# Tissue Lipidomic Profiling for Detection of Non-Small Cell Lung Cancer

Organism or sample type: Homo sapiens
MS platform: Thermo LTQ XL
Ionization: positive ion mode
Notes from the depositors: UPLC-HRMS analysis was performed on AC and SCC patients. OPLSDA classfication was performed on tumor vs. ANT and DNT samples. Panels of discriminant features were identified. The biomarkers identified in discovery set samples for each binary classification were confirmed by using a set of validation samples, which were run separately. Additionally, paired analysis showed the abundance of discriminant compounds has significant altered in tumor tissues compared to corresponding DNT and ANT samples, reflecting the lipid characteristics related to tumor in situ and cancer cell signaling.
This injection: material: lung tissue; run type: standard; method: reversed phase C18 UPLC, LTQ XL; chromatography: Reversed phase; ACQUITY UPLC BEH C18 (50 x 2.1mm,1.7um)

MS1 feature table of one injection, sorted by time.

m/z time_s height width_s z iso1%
137.0459 186 1.8e3 29 - -
97.0748 186 1.6e3 24 - -
117.1374 186 1.4e3 22 - -
289.2254 186 1.2e3 24 - -
199.1811 186 1.1e3 32 - -
350.2645 186 1.0e3 19 - -
53.9947 186 9.7e2 24 - -
107.0690 186 8.0e2 19 - -
796.9161 188 3.5e3 22 - -
431.4115 188 3.2e3 17 - -
177.1008 188 2.1e3 151 - -
255.1936 188 1.5e3 15 - -
244.1910 188 1.3e3 27 - -
168.1239 191 2.5e3 27 - -
127.0853 191 2.1e3 29 - -
88.5481 191 1.7e3 34 - -
197.2324 191 1.6e3 27 - -
181.1322 191 1.5e3 49 - -
252.1434 191 1.0e3 19 - -
196.1527 193 4.3e3 98 - -
205.1193 193 1.6e3 15 - -
460.2717 193 1.4e3 15 - -
279.1636 193 1.2e3 27 - -
69.6357 193 1.1e3 22 - -
373.3435 195 5.6e3 17 - -
484.4683 195 3.3e3 12 - -
213.0167 195 1.6e3 57 - -
213.0054 195 1.6e3 32 - -
328.2614 195 1.5e3 85 - -
189.3652 195 1.3e3 24 - -
68.7823 195 1.2e3 104 - -
196.1181 195 1.2e3 19 - -
131.1168 198 1.6e3 27 - -
383.3972 200 3.2e4 17 1 14
355.3652 200 1.1e4 15 - -
422.2896 200 5.7e3 12 - -
422.2955 200 3.9e3 17 - -
64.0142 200 3.6e3 24 - -
360.3200 200 2.2e3 10 - -
149.0219 200 1.7e3 56 - -
178.1577 200 1.6e3 36 - -
190.9780 200 1.4e3 61 - -
138.0901 200 1.3e3 32 - -
289.2254 200 1.2e3 17 - -
320.9681 200 1.2e3 29 - -
100.1110 203 4.2e4 133 - -
136.0607 203 2.4e4 160 - -
355.3686 203 7.5e3 15 - -
338.3321 203 4.2e3 15 - -
70.9343 203 2.9e3 114 - -
130.0862 203 2.7e3 37 - -
301.1390 203 2.6e3 61 - -
306.2403 203 2.5e3 63 - -
330.3378 203 1.8e3 34 - -
53.9900 203 1.5e3 32 - -
53.9926 203 1.2e3 29 - -
283.9301 203 1.2e3 17 - -
326.2698 205 1.8e3 29 - -
187.1063 205 1.1e3 19 - -
197.3144 208 7.1e3 19 - -
429.8823 208 2.8e3 10 - -
280.1640 208 2.6e3 29 - -
116.0806 208 1.7e3 54 - -
125.1061 208 1.6e3 36 - -
241.8104 208 1.5e3 12 - -
61.0639 210 3.3e4 17 - -
967.2305 210 2.7e3 10 - -
182.9839 210 1.6e3 46 - -
197.2377 210 1.6e3 17 - -
279.1514 210 1.5e3 37 - -
189.3775 210 1.0e3 19 - -
154.7598 210 1.0e3 22 - -
153.0726 212 1.2e3 39 - -
128.1057 212 9.3e2 27 - -
130.1590 215 2.7e3 36 - -
132.1369 215 1.6e3 36 - -
180.0792 217 3.3e3 32 - -
97.0386 217 2.1e3 60 - -
189.3384 217 1.9e3 109 - -
98.0589 217 1.8e3 29 - -
132.0644 217 1.7e3 73 - -
279.0914 217 1.7e3 37 - -
143.1530 217 1.7e3 154 - -
126.0539 217 1.7e3 12 - -
88.5495 217 1.6e3 68 - -
187.0453 217 1.1e3 17 - -
189.3099 217 1.1e3 46 - -
384.3366 220 4.3e3 22 - -
139.0577 220 3.5e3 24 - -
102.0885 220 2.2e3 20 - -
192.1370 220 1.9e3 89 - -
159.1117 220 1.6e3 48 - -
197.3986 220 1.6e3 17 - -
125.9863 220 1.6e3 17 - -
189.3746 220 1.2e3 20 - -
53.9832 220 1.2e3 51 - -
213.1214 220 1.1e3 22 - -
189.0956 220 1.0e3 12 - -
197.3207 222 6.5e3 10 - -
199.2372 222 4.5e3 17 - -
